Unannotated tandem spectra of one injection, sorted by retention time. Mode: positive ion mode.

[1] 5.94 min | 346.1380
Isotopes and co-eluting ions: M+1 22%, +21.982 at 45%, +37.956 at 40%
ions = {40.9071: 11.3, 49.9474: 11.3, 56.0498: 22.5, 65.0763: 11.3, 70.0672: 22.5, 98.9893: 100.0, 103.8663: 11.3, 125.0321: 11.3, 132.9690: 11.3, 134.0766: 11.3, 151.0297: 11.3, 156.0764: 22.5, 168.0797: 56.3, 191.0604: 33.8, 192.0524: 22.5, 197.0687: 22.5, 200.0470: 56.3, 214.0899: 96.8}

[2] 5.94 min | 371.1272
ions = {56.0509: 8.5, 57.0708: 8.5, 59.9081: 8.5, 70.0672: 17.1, 71.0897: 8.5, 83.0481: 8.5, 86.0069: 8.5, 97.0345: 17.1, 101.0639: 8.5, 106.8973: 8.5, 111.0460: 8.5, 113.0722: 17.1, 114.1042: 8.5, 116.0717: 8.5, 129.0586: 34.2, 136.0659: 100.0, 200.0470: 17.1, 274.1979: 17.1}

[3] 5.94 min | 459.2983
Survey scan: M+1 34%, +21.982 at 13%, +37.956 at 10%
ions = {54.9838: 50.0, 60.0855: 50.0, 104.0899: 50.0, 117.0078: 50.0, 128.1104: 50.0, 136.0659: 100.0, 147.0733: 50.0, 166.1050: 50.0, 183.1219: 50.0, 184.0816: 50.0, 189.1731: 100.0, 191.0430: 100.0, 207.0181: 50.0, 249.0704: 50.0, 287.1609: 50.0, 288.8351: 50.0, 291.0582: 50.0, 441.2963: 100.0}

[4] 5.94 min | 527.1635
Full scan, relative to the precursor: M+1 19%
ions = {191.0468: 67.3, 359.1084: 100.0, 381.0866: 20.3, 527.1691: 26.8}

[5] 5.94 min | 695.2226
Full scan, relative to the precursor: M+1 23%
ions = {191.0449: 7.4, 359.1031: 25.5, 527.1626: 100.0, 549.1581: 11.1, 695.2179: 27.4}

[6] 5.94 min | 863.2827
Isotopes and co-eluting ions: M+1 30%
ions = {150.9399: 5.5, 228.9046: 5.5, 359.1031: 8.2, 527.1691: 95.9, 549.1548: 8.2, 695.2290: 52.8, 695.3699: 5.5, 717.1997: 32.7, 863.2890: 100.0}

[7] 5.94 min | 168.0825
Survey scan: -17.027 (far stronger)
ions = {56.0529: 6.8, 68.0527: 10.3, 80.0518: 6.8, 81.0470: 6.8, 82.0585: 6.8, 83.0673: 13.7, 95.0622: 100.0, 107.0645: 13.7, 109.0645: 13.7, 122.0657: 6.8, 124.0925: 10.3}

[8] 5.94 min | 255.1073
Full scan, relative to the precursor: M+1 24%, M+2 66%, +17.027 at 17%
ions = {57.0357: 4.2, 59.0518: 4.2, 73.0282: 4.2, 78.0365: 4.2, 80.0518: 7.0, 106.0302: 10.0, 123.0599: 100.0}

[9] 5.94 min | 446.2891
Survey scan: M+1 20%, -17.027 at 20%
ions = {57.0336: 3.9, 115.0835: 3.9, 123.0583: 47.8, 133.0825: 3.9, 153.1772: 3.9, 157.1122: 3.9, 158.1091: 3.9, 166.1050: 3.9, 169.1070: 3.9, 175.1006: 3.9, 182.0906: 3.9, 211.1309: 7.9, 219.1492: 7.9, 228.1546: 7.9, 235.8088: 7.9, 298.1620: 7.9, 333.2010: 26.2, 446.2907: 100.0}

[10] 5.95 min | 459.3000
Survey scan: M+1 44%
ions = {59.9157: 6.3, 60.0800: 6.3, 70.0696: 6.3, 84.0849: 6.3, 86.0981: 6.3, 97.0760: 6.3, 104.1142: 6.3, 130.0872: 19.0, 138.9863: 6.3, 140.0603: 6.3, 189.1692: 6.3, 191.0526: 12.6, 207.0160: 6.3, 208.9658: 6.3, 219.1367: 6.3, 229.1300: 6.3, 446.2848: 25.3, 459.3050: 100.0}

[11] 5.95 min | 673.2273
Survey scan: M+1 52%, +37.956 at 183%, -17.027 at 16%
ions = {108.9706: 5.3, 125.8916: 5.3, 140.1268: 5.3, 200.1703: 5.3, 211.7603: 5.3, 223.7606: 5.3, 225.2873: 5.3, 276.8245: 5.3, 310.2184: 5.3, 321.3866: 5.3, 337.1092: 5.3, 397.2572: 10.6, 459.2990: 10.6, 505.1679: 45.5, 509.1399: 21.2, 510.3424: 10.6, 527.1561: 71.5, 673.2280: 100.0}

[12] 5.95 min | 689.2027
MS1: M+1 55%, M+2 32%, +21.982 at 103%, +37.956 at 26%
ions = {71.1051: 4.2, 135.9938: 4.2, 235.0735: 4.2, 236.0894: 4.2, 256.3174: 4.2, 266.7396: 4.2, 266.8934: 4.2, 323.6960: 8.4, 353.0857: 8.4, 375.0802: 8.4, 505.1711: 8.4, 521.1362: 75.7, 525.1059: 20.9, 527.1689: 12.5, 543.1248: 97.4, 673.2316: 16.7, 683.5944: 8.4, 689.2130: 100.0}

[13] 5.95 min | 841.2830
ions = {200.0112: 17.1, 207.0200: 17.1, 216.8728: 17.1, 271.1717: 17.1, 277.3134: 17.1, 310.8004: 17.1, 354.8969: 17.1, 372.3010: 17.1, 375.0611: 17.1, 505.1711: 34.3, 521.1586: 34.3, 527.5821: 34.3, 543.1379: 34.3, 673.2316: 68.6, 689.2130: 68.6, 695.2141: 100.0, 768.1569: 34.3, 768.6556: 34.3}

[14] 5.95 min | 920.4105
ions = {64.9664: 5.0, 127.0120: 5.0, 191.0410: 5.0, 281.2567: 5.0, 293.1214: 5.0, 295.8321: 5.0, 324.7411: 5.0, 342.2688: 5.0, 375.0502: 5.0, 422.0581: 5.0, 446.2640: 5.0, 527.1689: 9.9, 673.2134: 9.9, 806.3079: 9.9, 841.2654: 14.9, 841.4611: 19.9, 876.3448: 9.9, 920.4149: 100.0}

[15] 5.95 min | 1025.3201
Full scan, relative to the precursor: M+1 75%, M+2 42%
ions = {43.9998: 3.3, 243.1114: 3.3, 267.2931: 3.3, 281.1153: 3.3, 341.6762: 3.3, 352.8666: 3.3, 356.7234: 3.3, 367.3336: 3.3, 374.9468: 3.3, 528.1600: 6.7, 686.3161: 6.7, 689.2093: 13.3, 711.1716: 6.7, 857.2666: 10.0, 879.2512: 28.8, 920.4448: 6.7, 920.6835: 6.7, 1025.3257: 100.0}

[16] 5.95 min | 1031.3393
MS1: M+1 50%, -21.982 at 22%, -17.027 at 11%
ions = {209.0674: 5.0, 219.1367: 5.0, 268.2267: 5.0, 269.8011: 5.0, 299.8339: 5.0, 343.2861: 5.0, 366.8058: 5.0, 369.3295: 5.0, 433.9962: 5.0, 526.4432: 5.0, 527.1722: 5.0, 689.2093: 10.0, 695.2289: 25.0, 863.2806: 20.0, 879.3179: 10.0, 885.2915: 25.0, 1025.3212: 25.0, 1031.3466: 100.0}

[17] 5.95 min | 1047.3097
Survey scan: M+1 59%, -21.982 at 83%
ions = {70.0872: 6.1, 169.0576: 6.1, 198.9057: 6.1, 224.0045: 6.1, 271.8015: 6.1, 298.1984: 6.1, 322.8394: 6.1, 419.8782: 6.1, 421.9542: 6.1, 543.1281: 12.3, 695.2215: 12.3, 711.1791: 24.5, 863.2971: 18.4, 879.2637: 12.3, 885.2622: 18.4, 901.2568: 24.5, 1031.3420: 34.9, 1047.3081: 100.0}

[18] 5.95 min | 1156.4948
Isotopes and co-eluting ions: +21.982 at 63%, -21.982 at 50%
ions = {190.7924: 33.3, 314.8145: 66.7, 354.1613: 33.3, 359.0737: 33.3, 431.9784: 33.3, 435.0654: 33.3, 478.0487: 33.3, 478.3468: 33.3, 526.9948: 33.3, 566.0926: 33.3, 626.5389: 33.3, 647.6979: 33.3, 667.3300: 33.3, 684.7008: 33.3, 699.2924: 33.3, 863.2434: 66.7, 1047.3127: 100.0, 1047.5492: 66.7}

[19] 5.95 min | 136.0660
ions = {40.0176: 7.1, 43.0310: 7.1, 52.9306: 7.1, 54.0716: 7.1, 54.8942: 7.1, 56.9509: 7.1, 58.9924: 7.1, 60.0779: 7.1, 60.9393: 7.1, 64.0003: 7.1, 65.0128: 16.5, 67.0340: 8.3, 91.0563: 8.3, 92.0258: 24.8, 94.0455: 8.3, 109.0146: 16.5, 119.0398: 100.0, 136.0643: 65.1}

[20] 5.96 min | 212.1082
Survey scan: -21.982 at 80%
ions = {56.0508: 6.4, 84.0475: 100.0}

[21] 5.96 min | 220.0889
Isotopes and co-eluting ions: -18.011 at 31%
ions = {45.0340: 5.6, 84.0462: 100.0, 85.0308: 5.6, 102.0581: 14.3, 130.0520: 20.4}

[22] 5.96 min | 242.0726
ions = {44.0445: 13.9, 51.0008: 13.9, 58.0667: 100.0, 59.0680: 41.6, 70.0672: 27.7, 71.0636: 13.9, 81.0344: 27.7, 83.0046: 13.9, 84.0836: 27.7, 85.0930: 13.9, 98.9767: 41.6, 99.9789: 27.7, 128.1088: 27.7, 129.1161: 27.7, 130.0568: 27.7, 145.1079: 27.7, 196.1129: 27.7, 197.1081: 55.4}

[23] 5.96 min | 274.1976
ions = {60.0561: 18.9, 70.0649: 100.0, 100.0225: 9.4, 112.0910: 14.1, 116.0807: 9.4, 121.0369: 14.1, 141.0583: 9.4, 166.0850: 9.4, 167.1444: 9.4, 170.0073: 9.4, 175.1284: 14.1, 180.9867: 9.4, 183.9920: 9.4, 192.0543: 9.4, 194.1322: 9.4, 198.1176: 9.4, 214.1680: 9.4, 215.1420: 9.4}

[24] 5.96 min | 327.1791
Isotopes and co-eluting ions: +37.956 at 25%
ions = {42.9582: 10.1, 70.0649: 100.0, 74.0272: 10.1, 80.9749: 10.1, 98.9865: 91.4, 109.0278: 10.1, 113.1185: 10.1, 115.0534: 10.1, 116.0747: 50.5, 121.0322: 20.2, 127.0912: 30.3, 155.0877: 30.3, 167.0391: 20.2, 173.0942: 30.3, 207.0140: 20.2, 212.1102: 20.2, 230.1245: 30.3, 292.1093: 20.2}

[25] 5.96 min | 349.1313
ions = {76.0223: 20.4, 84.0475: 39.4, 120.0032: 13.6, 126.0635: 13.6, 130.0552: 73.7, 136.0643: 13.6, 142.0348: 93.7, 147.0852: 27.2, 162.0296: 20.4, 170.0312: 57.9, 171.0847: 100.0, 179.0540: 13.6, 188.0439: 13.6, 191.0507: 20.4, 199.0643: 13.6, 245.0699: 27.2, 252.1093: 34.0, 273.0681: 13.6}

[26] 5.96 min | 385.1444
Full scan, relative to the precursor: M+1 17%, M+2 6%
ions = {88.0244: 20.1, 97.0317: 7.1, 134.0310: 92.8, 136.0659: 100.0}

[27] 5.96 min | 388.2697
ions = {44.0473: 10.7, 57.0718: 21.5, 83.0507: 21.5, 84.0797: 68.6, 88.0217: 21.5, 89.0625: 21.5, 90.0266: 10.7, 101.0667: 32.2, 111.0474: 21.5, 112.0746: 10.7, 129.0570: 78.3, 134.0326: 86.2, 136.0626: 100.0, 137.0661: 21.5, 147.0732: 21.5, 197.1712: 32.2, 242.1985: 21.5, 371.2415: 21.5}

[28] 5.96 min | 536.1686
ions = {73.0486: 4.5, 129.0634: 4.5, 147.0664: 18.1, 191.0487: 28.1, 200.0490: 65.5, 281.0564: 70.1, 299.0897: 9.1, 359.1110: 13.6, 368.1017: 100.0, 381.1029: 9.1, 390.0855: 22.7, 415.0570: 18.1, 440.1632: 13.6, 461.0958: 9.1, 503.1295: 9.1, 527.1786: 9.1, 530.1385: 9.1, 536.1743: 18.1}

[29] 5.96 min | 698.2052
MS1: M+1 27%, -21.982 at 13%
ions = {57.0570: 12.9, 99.0327: 12.9, 191.0487: 38.8, 200.0470: 51.7, 207.0119: 25.8, 216.8397: 12.9, 281.0588: 25.8, 368.1151: 38.8, 415.0399: 25.8, 514.1593: 25.8, 521.1522: 38.8, 528.1633: 25.8, 529.1520: 25.8, 530.1450: 100.0, 536.1677: 25.8, 543.1346: 38.8, 552.1359: 64.3, 696.2260: 25.8}

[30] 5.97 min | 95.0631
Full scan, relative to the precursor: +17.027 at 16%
ions = {40.0665: 28.6, 41.0402: 100.0, 42.0375: 28.6, 48.9385: 28.6, 49.9325: 28.6, 51.0279: 28.6, 54.0355: 100.0, 55.0005: 28.6, 66.0344: 28.6, 68.0457: 33.3, 68.9740: 28.6, 71.0790: 28.6, 77.9509: 28.6, 79.0141: 28.6, 87.9005: 28.6}

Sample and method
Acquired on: ABI Sciex 6600 TripleTOF
Study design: Untargeted metabolomics of MCF-7 breast cancer cells comparing control cells with YEATS4 knockdown cells. The study tests how this histone crotonylation reader affects fatty acid metabolism. Pooled QC samples were also run.
Run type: pooled QC
Sample: sample source: MCF-7 cell; chromatography: Reversed phase; ACQUITY UPLC BEH Amide (100 x 2.1mm,1.7um); material: Breast cancer cells
Project: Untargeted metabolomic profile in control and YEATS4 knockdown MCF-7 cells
